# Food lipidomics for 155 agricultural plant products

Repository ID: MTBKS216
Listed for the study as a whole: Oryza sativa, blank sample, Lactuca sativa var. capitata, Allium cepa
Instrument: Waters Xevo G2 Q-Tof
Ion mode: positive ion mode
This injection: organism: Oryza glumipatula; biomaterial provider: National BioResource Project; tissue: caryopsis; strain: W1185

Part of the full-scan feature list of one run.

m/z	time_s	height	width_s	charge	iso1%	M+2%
153.092	223	7.6e2	32	-	-	-
642.521	223	7.1e2	8	-	-	-
444.404	223	6.0e2	7	-	-	-
193.145	224	1.1e3	11	-	-	-
195.113	224	9.4e2	2	-	-	-
434.328	224	8.4e2	4	-	-	-
243.125	224	7.0e2	43	-	-	-
171.150	224	1.5e3	54	-	-	-
588.402	224	9.6e2	4	-	-	-
533.236	224	9.4e2	4	-	-	-
371.320	224	9.0e2	4	-	-	-
255.122	224	7.3e2	4	-	-	-
244.157	224	6.5e2	8	-	-	-
439.395	225	1.5e3	4	-	-	-
463.380	225	1.2e3	5	-	-	-
251.157	225	1.0e3	4	-	-	-
213.111	225	1.0e3	4	-	-	-
205.125	225	6.7e2	4	-	-	-
229.111	225	6.2e2	6	-	-	-
441.288	225	6.0e2	6	-	-	-
464.380	225	6.7e2	6	-	-	-
229.145	226	9.7e2	14	-	-	-
267.156	226	9.3e2	14	-	-	-
414.270	226	6.6e2	4	-	-	-
185.083	226	6.1e2	7	-	-	-
195.101	226	6.0e2	4	-	-	-
762.518	226	8.6e2	4	-	-	-
717.511	226	7.4e2	3	-	-	-
288.179	226	6.6e2	5	-	-	-
612.462	227	1.4e3	4	1	43	-
188.957	227	1.4e3	3	-	-	-
754.526	227	6.0e2	6	-	-	-
211.100	228	6.0e2	16	-	-	-
144.983	228	1.1e3	5	-	-	-
183.103	229	1.6e3	26	-	-	-
157.089	229	1.2e3	11	-	-	-
201.113	229	9.2e2	20	-	-	-
197.118	229	8.8e2	28	-	-	-
205.091	229	8.8e2	9	-	-	-
213.115	229	7.9e2	13	-	-	-
